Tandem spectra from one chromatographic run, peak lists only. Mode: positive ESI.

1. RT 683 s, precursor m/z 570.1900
	325.2269[3%]
	371.2487[13%]
	372.0845[6%]
	373.1169[29%]
	439.2689[3%]
	481.3186[4%]
	512.4152[3%]
	519.6680[4%]
	521.1342[100%]
	535.3311[5%]
	551.3817[6%]
	552.3487[11%]
	553.3608[32%]

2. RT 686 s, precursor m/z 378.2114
	95.1228[12%]
	97.0668[32%]
	99.0120[56%]
	101.1140[32%]
	109.1376[8%]
	111.1339[25%]
	113.1436[33%]
	115.0097[36%]
	123.0715[34%]
	125.0487[9%]
	131.1159[10%]
	137.0961[10%]
	138.9935[17%]
	141.1572[24%]
	142.0430[9%]
	157.1539[27%]
	171.1712[9%]
	231.1731[10%]
	248.1260[40%]
	290.2310[8%]
	318.2100[10%]
	320.2947[9%]
	332.2717[13%]
	342.1720[19%]
	343.2252[16%]
	359.1251[11%]
	360.2791[100%]
	361.1389[49%]

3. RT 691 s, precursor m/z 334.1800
	97.0408[14%]
	101.0919[31%]
	113.0569[18%]
	115.1505[30%]
	123.1204[9%]
	131.1542[8%]
	137.1485[6%]
	149.0907[21%]
	157.0378[11%]
	167.1742[14%]
	169.0621[24%]
	171.1448[12%]
	181.1015[7%]
	204.2496[11%]
	211.1660[6%]
	225.1961[6%]
	229.2193[6%]
	241.2346[6%]
	257.1820[8%]
	270.8811[13%]
	274.2502[15%]
	276.2115[9%]
	290.2272[14%]
	298.3035[14%]
	299.3361[21%]
	306.3268[8%]
	316.2462[79%]
	317.1219[100%]

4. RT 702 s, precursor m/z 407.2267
	137.0980[6%]
	165.1331[5%]
	182.9748[40%]
	221.1662[4%]
	233.2194[4%]
	235.1198[4%]
	249.2597[4%]
	251.1580[3%]
	275.2393[3%]
	277.0979[12%]
	293.1954[8%]
	295.0632[100%]
	305.3326[3%]
	307.2007[7%]
	319.2660[12%]
	333.3313[3%]
	343.3231[3%]
	345.4167[6%]
	347.2073[19%]
	349.2736[11%]
	361.2996[15%]
	363.3431[5%]
	365.2870[3%]
	371.2942[10%]
	389.2926[92%]
	390.3204[8%]

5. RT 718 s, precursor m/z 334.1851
	95.1081[11%]
	99.0781[21%]
	101.0404[34%]
	111.1513[17%]
	113.1173[26%]
	131.1226[14%]
	141.0341[15%]
	149.1244[11%]
	153.1733[9%]
	157.0454[28%]
	159.1398[8%]
	161.2021[9%]
	167.0960[22%]
	169.1257[38%]
	171.1867[40%]
	204.2173[17%]
	209.9395[9%]
	229.1964[7%]
	241.2416[13%]
	246.2116[7%]
	247.2154[7%]
	288.1975[9%]
	290.0949[15%]
	292.1711[8%]
	299.2660[8%]
	306.3314[18%]
	316.2095[100%]
	317.2581[97%]

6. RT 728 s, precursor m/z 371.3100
	111.0097[7%]
	129.0315[33%]
	147.0363[27%]
	241.1891[27%]
	259.1597[100%]
	353.1834[3%]
	355.0636[72%]

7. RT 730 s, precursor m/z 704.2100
	207.0842[3%]
	223.0295[14%]
	224.1133[4%]
	225.0992[10%]
	281.1010[5%]
	297.0581[10%]
	298.1581[3%]
	299.1798[6%]
	317.1517[3%]
	355.1321[9%]
	356.1573[6%]
	357.1719[12%]
	371.1619[19%]
	372.1369[14%]
	373.1014[29%]
	429.1576[15%]
	430.1299[10%]
	431.1131[30%]
	445.0819[28%]
	446.1935[24%]
	447.1512[63%]
	521.1727[7%]
	653.1551[10%]
	668.1012[10%]
	669.1763[100%]
	687.4521[5%]

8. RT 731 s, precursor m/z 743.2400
	252.9644[12%]
	311.3126[16%]
	341.1534[14%]
	343.1301[12%]
	411.1911[13%]
	425.2589[14%]
	455.2323[18%]
	467.3249[14%]
	499.3874[13%]
	513.4617[16%]
	553.2501[19%]
	555.2936[20%]
	557.3273[15%]
	569.5891[15%]
	612.5116[15%]
	613.3757[49%]
	645.3405[13%]
	655.3947[30%]
	669.5171[18%]
	682.8898[24%]
	683.5160[23%]
	684.4045[14%]
	685.3588[22%]
	699.4141[20%]
	708.4132[16%]
	724.4924[15%]
	725.4766[100%]
	726.6596[18%]

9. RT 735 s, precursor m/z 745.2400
	184.2085[13%]
	341.1469[8%]
	369.3244[11%]
	399.1400[7%]
	413.3981[18%]
	455.3239[8%]
	457.2457[17%]
	469.3683[8%]
	485.8307[16%]
	499.4418[8%]
	527.4224[11%]
	543.3530[9%]
	557.3738[22%]
	560.6035[10%]
	615.3978[34%]
	621.0739[8%]
	647.4230[8%]
	657.4984[9%]
	669.5790[10%]
	671.4805[7%]
	683.6520[8%]
	685.4734[100%]
	686.4938[33%]
	687.5764[11%]
	710.3374[11%]
	726.8170[15%]
	727.6765[63%]
	728.6470[17%]

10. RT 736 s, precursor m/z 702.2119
	129.9984[5%]
	149.0449[8%]
	184.0733[19%]
	207.0287[6%]
	223.0641[30%]
	225.0422[11%]
	266.9988[10%]
	281.0510[20%]
	285.0099[22%]
	299.0633[19%]
	341.0176[27%]
	355.0701[100%]
	359.0277[30%]
	429.0900[10%]
	506.4061[5%]
	511.3141[5%]
	579.7823[5%]
	664.5652[7%]

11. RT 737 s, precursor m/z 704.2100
	223.1368[21%]
	224.1635[6%]
	225.1331[9%]
	281.1508[6%]
	297.1535[8%]
	299.0722[14%]
	355.1721[3%]
	356.1391[6%]
	357.1153[9%]
	371.1394[16%]
	372.1531[10%]
	373.2061[17%]
	429.2218[14%]
	430.1935[11%]
	431.1808[34%]
	445.2174[29%]
	446.3106[16%]
	447.1262[54%]
	464.3837[4%]
	465.3226[4%]
	521.3470[7%]
	653.1812[10%]
	668.1819[12%]
	669.2006[100%]
	685.6655[5%]
	686.7103[9%]
	687.4966[4%]

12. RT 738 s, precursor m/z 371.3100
	129.0468[22%]
	147.0211[17%]
	241.2348[16%]
	259.1435[62%]
	353.2673[4%]
	355.0667[100%]

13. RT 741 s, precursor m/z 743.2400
	309.0897[16%]
	311.1272[19%]
	325.2174[16%]
	367.3646[18%]
	383.2775[16%]
	407.3258[13%]
	432.1926[22%]
	439.2949[14%]
	441.2541[18%]
	499.2732[20%]
	537.3997[15%]
	553.0648[14%]
	555.4120[15%]
	557.2770[14%]
	611.3296[13%]
	613.4826[61%]
	655.4264[23%]
	669.5784[14%]
	682.9340[25%]
	683.5688[51%]
	684.5059[19%]
	685.3653[54%]
	687.4014[14%]
	707.6735[17%]
	711.5661[14%]
	724.7890[34%]
	725.5787[100%]
	726.6273[16%]

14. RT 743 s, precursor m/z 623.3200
	147.1169[11%]
	148.1203[5%]
	189.1639[4%]
	223.0522[3%]
	239.0470[4%]
	244.9975[11%]
	295.1093[5%]
	296.1129[5%]
	321.0287[5%]
	377.0917[10%]
	378.0952[9%]
	433.1543[61%]
	434.1573[90%]
	435.1600[12%]
	510.1880[3%]
	566.2513[4%]
	623.3169[100%]

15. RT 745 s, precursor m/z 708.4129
	278.9977[3%]
	329.3273[3%]
	411.4512[6%]
	436.3133[3%]
	445.2806[5%]
	460.4620[4%]
	474.1732[4%]
	477.4737[4%]
	504.3919[6%]
	538.2709[4%]
	573.4027[4%]
	578.5040[7%]
	588.2413[4%]
	605.5820[10%]
	613.4849[6%]
	621.4005[100%]
	622.4885[18%]
	629.2061[3%]
	647.3940[4%]
	649.5491[3%]
	650.5887[9%]
	655.5677[5%]
	659.0213[3%]
	662.6285[8%]
	663.9478[7%]
	690.9805[14%]
	691.7096[10%]

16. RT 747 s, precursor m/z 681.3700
	184.0584[15%]
	195.1590[4%]
	283.2666[5%]
	295.0253[4%]
	378.2556[6%]
	435.2973[9%]
	436.3043[4%]
	475.4150[6%]
	491.4641[4%]
	493.3830[4%]
	500.5336[5%]
	527.1052[4%]
	535.3896[4%]
	551.2153[6%]
	565.4748[4%]
	569.2978[4%]
	593.3802[10%]
	607.4195[7%]
	621.4100[32%]
	622.4495[100%]
	623.5224[6%]
	624.8504[9%]
	639.3394[30%]
	645.3862[4%]
	662.8472[9%]
	663.5952[23%]
	664.4295[8%]
	672.6464[16%]

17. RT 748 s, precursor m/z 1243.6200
	565.2401[3%]
	621.4016[64%]
	622.4354[100%]
	623.4198[58%]

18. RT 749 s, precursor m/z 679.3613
	166.1195[12%]
	184.0745[100%]
	185.2242[27%]
	235.1572[30%]
	249.2927[20%]
	267.1388[5%]
	269.0572[28%]
	277.1176[9%]
	290.9912[18%]
	303.1028[9%]
	317.3259[25%]
	461.2758[8%]
	469.1659[26%]
	479.4294[5%]
	508.5941[11%]
	549.4180[13%]
	558.2392[13%]
	603.4292[22%]
	610.4491[15%]
	612.4875[19%]
	616.8375[14%]
	626.6685[9%]
	633.4012[49%]
	636.0052[35%]
	661.5284[26%]

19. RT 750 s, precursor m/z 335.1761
	193.1503[3%]
	205.0941[5%]
	213.1183[5%]
	215.1213[6%]
	223.0360[25%]
	243.2430[51%]
	271.2313[38%]
	277.2005[9%]
	279.1288[100%]
	281.1811[9%]
	295.1431[3%]
	305.2570[4%]
	317.2500[9%]

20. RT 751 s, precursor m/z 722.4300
	184.0576[100%]
	705.6405[6%]

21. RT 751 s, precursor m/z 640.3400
	369.1833[3%]
	388.3220[4%]
	433.2950[11%]
	434.2866[19%]
	536.6243[3%]
	542.3685[3%]
	552.4899[4%]
	582.3336[3%]
	583.4308[6%]
	584.3378[41%]
	605.4374[3%]
	622.5255[17%]
	623.3888[100%]

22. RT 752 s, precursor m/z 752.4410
	184.0760[100%]
	393.3485[4%]
	469.4061[6%]
	505.5289[5%]
	525.4237[4%]
	539.2200[4%]
	547.4840[5%]
	550.4468[5%]
	567.5420[5%]
	607.9371[5%]
	611.5920[9%]
	621.4752[26%]
	622.5437[11%]
	631.2963[5%]
	632.5863[4%]
	650.4846[6%]
	662.5517[6%]
	664.3561[10%]
	665.4672[6%]
	676.6836[5%]
	678.5231[6%]
	691.6646[6%]
	692.5292[4%]
	704.7045[6%]
	717.5182[8%]
	733.5951[6%]
	734.5963[19%]
	735.5491[12%]

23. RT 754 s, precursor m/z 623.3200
	147.1168[7%]
	148.1203[4%]
	189.1641[3%]
	190.1676[2%]
	223.0518[2%]
	239.0469[2%]
	244.9975[8%]
	280.1170[2%]
	295.1097[3%]
	296.1129[3%]
	321.0288[3%]
	377.0910[7%]
	378.0939[7%]
	433.1539[40%]
	434.1569[62%]
	435.1594[12%]
	510.1864[2%]
	566.2501[3%]
	623.3166[100%]

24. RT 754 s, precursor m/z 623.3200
	215.2128[3%]
	241.2294[5%]
	242.2224[8%]
	243.2181[3%]
	271.2450[8%]
	272.2437[11%]
	273.2650[5%]
	279.1526[5%]
	280.1325[3%]
	335.1588[9%]
	336.2468[13%]
	337.2478[7%]
	377.1103[4%]
	378.1238[3%]
	433.2152[20%]
	434.2146[30%]
	435.2119[6%]
	454.2626[4%]
	509.3112[8%]
	510.2739[25%]
	511.2590[30%]
	565.4609[7%]
	566.3685[58%]
	567.3333[100%]

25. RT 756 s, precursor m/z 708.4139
	184.0891[52%]
	316.7500[25%]
	321.2562[26%]
	404.3320[29%]
	464.0970[23%]
	478.4506[45%]
	520.4595[38%]
	534.4695[19%]
	577.5216[22%]
	579.3856[24%]
	587.4886[24%]
	594.5505[33%]
	607.2003[27%]
	613.3962[26%]
	621.3878[100%]
	646.6836[24%]
	648.3236[47%]
	650.5026[64%]
	657.1637[20%]
	662.5861[22%]
	663.6563[37%]
	672.6561[35%]
	673.5466[46%]
	688.4216[20%]
	689.6407[42%]
	690.4941[71%]
	691.5645[53%]
	699.3920[33%]

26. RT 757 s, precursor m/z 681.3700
	184.0783[34%]
	262.2728[43%]
	321.3101[34%]
	323.0487[27%]
	363.1764[38%]
	405.3371[22%]
	423.2412[23%]
	435.3184[22%]
	437.3501[32%]
	451.2220[22%]
	493.2441[39%]
	500.4796[66%]
	509.4120[22%]
	518.9623[37%]
	551.3519[81%]
	567.4253[27%]
	583.4026[24%]
	593.4481[30%]
	607.3430[26%]
	621.4368[84%]
	622.3332[100%]
	623.3770[59%]
	637.2374[23%]
	639.2296[30%]
	662.5349[39%]
	663.4549[98%]
	664.4048[31%]
	672.7459[55%]

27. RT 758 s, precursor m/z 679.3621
	184.0840[100%]
	185.0884[16%]
	227.2878[9%]
	237.1273[8%]
	311.2813[7%]
	337.1411[15%]
	368.6985[7%]
	379.2976[7%]
	403.3103[8%]
	425.3341[7%]
	433.2157[10%]
	477.3658[10%]
	491.2838[19%]
	519.3097[10%]
	533.3663[12%]
	547.1885[11%]
	549.5089[45%]
	559.4862[10%]
	606.3778[11%]
	607.4258[8%]
	619.4208[24%]
	621.2771[22%]
	622.9440[7%]
	633.4426[10%]
	643.4265[10%]
	647.6373[7%]
	661.5137[63%]
	662.5693[49%]

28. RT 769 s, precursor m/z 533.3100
	307.2298[6%]
	329.2789[9%]
	343.3095[9%]
	345.3751[6%]
	387.3581[5%]
	389.3492[5%]
	401.2260[11%]
	403.2558[32%]
	417.2924[8%]
	419.2715[9%]
	444.7761[5%]
	445.4328[16%]
	457.3008[6%]
	459.3411[10%]
	473.3723[45%]
	475.3078[25%]
	487.4412[6%]
	489.4225[6%]
	491.2971[5%]
	497.3244[17%]
	498.3207[14%]
	503.1853[6%]
	514.7583[14%]
	515.4329[100%]
	516.3609[34%]
	524.8643[27%]
	525.5408[9%]
	527.4278[10%]

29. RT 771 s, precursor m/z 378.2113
	85.0711[8%]
	97.1217[32%]
	98.9866[56%]
	101.0704[23%]
	111.0637[29%]
	113.0083[41%]
	115.0352[49%]
	125.1614[8%]
	129.0238[7%]
	139.1245[9%]
	141.1213[30%]
	142.0814[18%]
	149.1845[7%]
	157.0410[34%]
	159.1335[7%]
	195.1373[9%]
	231.1257[13%]
	248.1295[37%]
	315.2232[8%]
	316.3668[8%]
	317.3103[7%]
	318.1784[16%]
	327.0648[8%]
	334.2126[7%]
	343.3449[18%]
	359.2258[20%]
	360.3071[100%]
	361.2729[55%]

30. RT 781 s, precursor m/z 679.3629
	184.0601[100%]
	185.1476[6%]
	476.3624[3%]
	477.3343[3%]
	491.3387[4%]
	538.3707[5%]
	549.4078[14%]
	591.3553[4%]
	605.3757[3%]
	618.8503[3%]
	619.5428[9%]
	621.3738[5%]
	635.3209[3%]
	660.6292[4%]
	661.5408[40%]
	662.5151[23%]

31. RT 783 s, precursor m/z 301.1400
	113.0687[5%]
	123.0435[5%]
	127.1390[5%]
	137.1450[7%]
	155.1098[5%]
	161.1493[5%]
	175.1887[3%]
	183.2123[5%]
	201.0564[4%]
	203.1769[5%]
	205.0834[4%]
	207.1423[5%]
	213.0860[9%]
	223.1759[5%]
	227.1940[6%]
	237.1703[3%]
	240.2775[20%]
	241.0262[23%]
	243.0633[9%]
	245.1467[8%]
	255.2784[25%]
	257.1750[4%]
	259.1712[7%]
	264.9191[6%]
	266.2745[5%]
	283.1295[59%]
	284.1562[16%]
	301.1380[100%]

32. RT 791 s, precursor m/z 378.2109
	85.0329[15%]
	95.1261[14%]
	97.1144[40%]
	99.0962[62%]
	101.1085[18%]
	113.0573[40%]
	115.0333[65%]
	123.0659[29%]
	139.1460[10%]
	140.9839[41%]
	142.1316[20%]
	155.1901[10%]
	157.0548[42%]
	195.1675[10%]
	222.0831[8%]
	227.1892[9%]
	231.0551[12%]
	248.1614[38%]
	287.0290[12%]
	315.2492[10%]
	316.3234[8%]
	318.2649[21%]
	322.1711[12%]
	342.2413[15%]
	343.1352[12%]
	346.2944[8%]
	360.3433[100%]
	361.3125[91%]

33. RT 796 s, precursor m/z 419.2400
	113.0934[8%]
	127.0770[94%]
	141.1529[5%]
	149.0939[5%]
	151.1769[4%]
	197.1049[3%]
	219.2244[3%]
	251.1512[5%]
	261.2040[8%]
	275.1496[100%]
	279.1888[5%]
	289.2784[7%]
	293.1644[46%]
	319.2979[4%]
	331.2939[9%]
	337.2874[5%]
	359.3629[10%]
	361.2818[10%]
	363.2976[20%]
	373.3222[8%]
	375.3338[8%]
	383.2478[11%]
	384.2718[7%]
	401.3561[68%]
	402.3393[21%]

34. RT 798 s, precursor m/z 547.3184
	121.1229[6%]
	123.0127[5%]
	135.0628[11%]
	149.1471[6%]
	209.2539[10%]
	219.1128[6%]
	237.2405[45%]
	293.2410[8%]
	309.2385[8%]
	311.2694[100%]
	339.2669[39%]
	357.2346[6%]
	361.4300[7%]
	417.3440[20%]
	459.3421[12%]
	471.3477[5%]
	473.4908[8%]
	485.4342[8%]
	487.2918[13%]
	489.2733[18%]
	501.3912[8%]
	503.3542[7%]
	511.3278[9%]
	512.3533[7%]
	528.4891[14%]
	529.3987[77%]
	530.3511[41%]
	538.5565[7%]

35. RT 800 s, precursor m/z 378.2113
	85.1008[18%]
	93.0556[11%]
	97.0978[57%]
	99.0676[81%]
	101.1363[24%]
	113.0738[53%]
	115.0837[62%]
	123.1604[31%]
	127.0859[8%]
	139.1182[9%]
	141.1312[31%]
	142.1622[15%]
	153.1738[16%]
	155.1845[11%]
	157.1671[44%]
	226.8853[10%]
	231.2060[13%]
	248.2395[43%]
	290.2394[9%]
	316.7046[10%]
	318.1950[31%]
	319.1385[10%]
	320.2479[19%]
	336.2076[12%]
	343.0799[27%]
	359.2493[16%]
	360.2744[100%]
	361.1724[68%]

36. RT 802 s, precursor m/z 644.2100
	223.1309[8%]
	225.1287[6%]
	355.1707[12%]
	356.2053[6%]
	357.0703[15%]
	371.0678[14%]
	372.2164[9%]
	373.1851[18%]
	445.0609[4%]
	446.1813[4%]
	447.1549[16%]
	578.9503[5%]
	593.0178[4%]
	595.1142[100%]
	609.2934[13%]
	626.4453[7%]
	627.5717[9%]

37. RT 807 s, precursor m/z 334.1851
	97.0843[33%]
	99.1289[16%]
	101.0897[27%]
	111.0867[15%]
	113.1437[41%]
	115.1566[21%]
	121.0814[8%]
	123.1423[9%]
	127.1677[11%]
	141.1247[12%]
	149.1563[27%]
	157.1751[20%]
	167.2011[31%]
	169.1603[34%]
	171.1407[25%]
	203.1811[10%]
	204.1884[21%]
	220.2626[7%]
	267.1101[7%]
	271.1377[17%]
	274.2474[22%]
	276.2104[12%]
	288.2355[11%]
	299.2411[21%]
	303.7056[8%]
	306.2177[20%]
	316.2061[100%]
	317.1939[81%]

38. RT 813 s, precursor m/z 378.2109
	87.1222[8%]
	95.1115[15%]
	97.0989[40%]
	98.9823[47%]
	109.1281[10%]
	111.1522[21%]
	113.1030[21%]
	115.0552[49%]
	117.0508[8%]
	123.1146[24%]
	124.1104[7%]
	129.0583[7%]
	137.0593[9%]
	139.1462[11%]
	141.1358[22%]
	153.1144[6%]
	157.0562[34%]
	164.9330[12%]
	171.0891[11%]
	246.8090[8%]
	248.1319[29%]
	290.2492[6%]
	311.0325[8%]
	318.1654[15%]
	342.2608[9%]
	343.1032[12%]
	360.3153[100%]
	361.2252[61%]

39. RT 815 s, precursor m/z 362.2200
	79.0636[6%]
	95.1308[4%]
	97.1281[16%]
	99.0630[22%]
	101.0945[9%]
	109.1305[3%]
	111.0975[4%]
	113.1084[12%]
	115.0594[11%]
	123.0739[11%]
	137.0598[3%]
	141.1312[4%]
	157.1063[13%]
	181.1106[4%]
	192.9606[4%]
	211.1147[4%]
	215.1389[6%]
	232.1710[9%]
	270.2955[3%]
	287.1911[4%]
	295.1601[4%]
	299.1207[8%]
	302.1973[4%]
	327.1816[5%]
	334.3126[4%]
	343.4189[5%]
	344.2938[36%]
	345.1812[100%]

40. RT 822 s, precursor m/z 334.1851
	99.1338[11%]
	101.1086[31%]
	111.1430[16%]
	113.1053[15%]
	115.0829[21%]
	123.1077[10%]
	127.0747[5%]
	131.0934[9%]
	149.0816[18%]
	151.1541[7%]
	153.1401[6%]
	155.1416[5%]
	157.2037[25%]
	167.1103[15%]
	169.1739[16%]
	171.2017[39%]
	187.0905[4%]
	206.2460[5%]
	243.1671[11%]
	254.2258[4%]
	261.2684[5%]
	274.1978[8%]
	276.2211[6%]
	298.1653[7%]
	299.2685[20%]
	302.1359[5%]
	316.3239[80%]
	317.2085[100%]

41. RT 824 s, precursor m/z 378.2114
	98.0437[7%]
	99.1248[66%]
	101.0434[33%]
	111.0971[20%]
	113.1262[33%]
	115.1109[58%]
	123.1574[31%]
	125.0849[19%]
	127.1635[8%]
	131.0687[8%]
	139.0496[10%]
	141.1118[32%]
	142.0992[10%]
	143.1170[6%]
	155.1248[9%]
	157.0787[52%]
	171.1333[15%]
	181.2290[7%]
	207.1440[11%]
	248.2069[31%]
	287.2949[7%]
	289.2066[9%]
	318.2657[25%]
	319.3542[7%]
	320.2985[6%]
	343.2664[15%]
	360.3243[100%]
	361.2675[72%]

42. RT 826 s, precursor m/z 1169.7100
	337.2559[51%]
	533.4562[78%]
	605.2700[49%]
	716.5341[46%]
	740.3328[57%]
	755.4585[45%]
	785.3837[53%]
	791.4504[49%]
	815.6357[65%]
	836.1376[76%]
	878.8077[47%]
	883.7435[50%]
	889.4483[55%]
	897.6646[54%]
	923.8637[90%]
	957.7071[76%]
	979.5849[40%]
	985.8799[49%]
	993.9329[49%]
	1007.2639[55%]
	1039.8505[79%]
	1085.7523[79%]
	1103.5757[76%]
	1109.9219[100%]
	1125.4619[92%]
	1151.6940[91%]
	1152.8289[74%]
	1159.7936[43%]

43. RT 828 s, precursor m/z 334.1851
	99.0298[26%]
	101.0694[25%]
	109.1334[18%]
	123.1202[6%]
	125.1062[5%]
	127.0905[7%]
	141.1066[8%]
	149.1342[12%]
	151.0279[6%]
	155.1527[10%]
	157.0184[14%]
	167.1698[11%]
	169.0529[23%]
	171.1597[20%]
	204.1346[7%]
	267.1354[5%]
	271.2677[8%]
	274.1900[17%]
	276.2382[11%]
	289.1535[5%]
	292.3374[4%]
	298.2058[15%]
	299.2294[13%]
	305.2332[4%]
	306.3000[7%]
	315.1520[5%]
	316.2943[83%]
	317.2276[100%]

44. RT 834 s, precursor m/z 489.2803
	255.2030[7%]
	311.2785[5%]
	313.2122[5%]
	317.0476[23%]
	327.2014[5%]
	335.2381[8%]
	341.2194[8%]
	357.2039[5%]
	359.2183[19%]
	377.0718[34%]
	389.2184[7%]
	400.4603[7%]
	401.3197[24%]
	413.2743[6%]
	415.0581[12%]
	429.1934[24%]
	431.1431[15%]
	433.3333[15%]
	443.3717[11%]
	445.2930[8%]
	447.4789[5%]
	453.5021[11%]
	454.3307[5%]
	457.2248[5%]
	471.3652[100%]
	472.2582[44%]
	480.7873[41%]
	481.4688[5%]

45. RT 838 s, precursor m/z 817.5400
	219.1621[37%]
	411.3904[20%]
	425.2739[33%]
	457.3896[26%]
	475.4401[25%]
	481.4062[18%]
	499.3578[21%]
	515.4041[31%]
	555.4621[29%]
	557.4908[20%]
	559.4642[20%]
	573.3395[25%]
	589.5129[20%]
	629.5266[19%]
	631.4562[21%]
	657.5530[18%]
	659.5314[20%]
	687.5978[79%]
	729.7387[36%]
	743.4512[22%]
	757.5889[65%]
	758.7072[74%]
	761.4800[19%]
	771.6029[20%]
	773.6217[19%]
	782.6266[19%]
	799.6313[100%]
	800.7203[67%]

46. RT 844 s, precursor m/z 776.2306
	149.0446[14%]
	184.0733[35%]
	185.0779[4%]
	221.0848[5%]
	223.0633[20%]
	225.0425[10%]
	266.9992[9%]
	281.0510[30%]
	285.0094[32%]
	299.0617[27%]
	341.0175[34%]
	355.0699[100%]
	359.0285[27%]
	371.1017[6%]
	415.0358[6%]
	429.0876[11%]

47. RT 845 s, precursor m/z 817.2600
	370.2979[22%]
	395.2433[18%]
	397.3104[21%]
	443.3318[22%]
	457.3007[26%]
	469.3696[22%]
	487.4851[18%]
	496.3704[39%]
	499.4695[23%]
	511.1932[25%]
	573.4124[18%]
	603.4479[24%]
	615.5042[20%]
	629.5577[25%]
	656.4976[19%]
	673.6252[25%]
	687.4998[86%]
	702.5362[18%]
	703.5125[19%]
	717.5686[23%]
	718.8961[18%]
	729.5754[32%]
	757.3913[100%]
	759.6714[30%]
	771.6167[20%]
	798.7973[42%]
	799.7942[72%]
	800.8163[22%]

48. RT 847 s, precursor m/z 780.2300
	281.0587[4%]
	283.0646[4%]
	299.0841[4%]
	356.0560[5%]
	357.1158[9%]
	371.0956[5%]
	372.1929[4%]
	373.1703[11%]
	374.1238[4%]
	375.0591[5%]
	431.1738[12%]
	432.1599[5%]
	433.1365[5%]
	447.1260[13%]
	448.1422[8%]
	449.2263[6%]
	503.1220[4%]
	504.1740[6%]
	505.1453[15%]
	506.1006[11%]
	507.1060[21%]
	521.2433[5%]
	522.2127[4%]
	523.2620[4%]
	729.2602[5%]
	743.5992[9%]
	745.1315[100%]
	745.7646[5%]

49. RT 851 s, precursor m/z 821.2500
	457.4570[7%]
	459.2681[5%]
	483.2563[6%]
	484.3065[8%]
	487.4777[7%]
	493.4009[11%]
	503.4778[10%]
	545.4111[6%]
	547.3978[8%]
	549.5649[20%]
	561.3420[6%]
	575.3130[8%]
	603.4436[6%]
	617.4273[6%]
	633.5041[6%]
	636.5738[14%]
	691.4993[24%]
	703.3654[5%]
	707.5754[8%]
	719.6689[6%]
	733.5622[6%]
	734.6581[8%]
	747.4653[7%]
	761.6409[62%]
	762.6442[26%]
	763.6674[10%]
	802.6458[20%]
	803.6129[100%]

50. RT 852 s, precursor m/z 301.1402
	109.1277[8%]
	127.1339[5%]
	137.0739[5%]
	169.1020[9%]
	171.1074[11%]
	173.1618[5%]
	177.1509[6%]
	183.0677[4%]
	187.1898[8%]
	189.1249[10%]
	193.2271[4%]
	197.0197[7%]
	201.1802[4%]
	213.1942[9%]
	223.1712[4%]
	225.0238[4%]
	227.1972[13%]
	237.1265[5%]
	241.1755[19%]
	242.2154[4%]
	243.1936[7%]
	245.2019[7%]
	255.1543[17%]
	257.1603[4%]
	259.2111[8%]
	265.2454[7%]
	283.1519[100%]
	284.1941[24%]

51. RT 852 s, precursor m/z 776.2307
	149.0448[15%]
	184.0734[64%]
	185.0764[7%]
	223.0639[23%]
	225.0434[12%]
	266.9985[8%]
	281.0511[33%]
	285.0096[32%]
	299.0618[29%]
	341.0173[30%]
	355.0700[100%]
	359.0282[31%]
	371.1005[6%]
	415.0376[9%]
	429.0903[8%]

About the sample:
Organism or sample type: Homo sapiens
Mass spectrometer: LTQ Orbitrap Velos
Sample: extract: chloroform/methanol lipid phase (MPLEx); time: 48 h; material: hepatocarcinoma cell line cells; method: lipidomics LC-MS/MS positive mode, LTQ Orbitrap Velos; treatment: Ebola virus infection
Dataset: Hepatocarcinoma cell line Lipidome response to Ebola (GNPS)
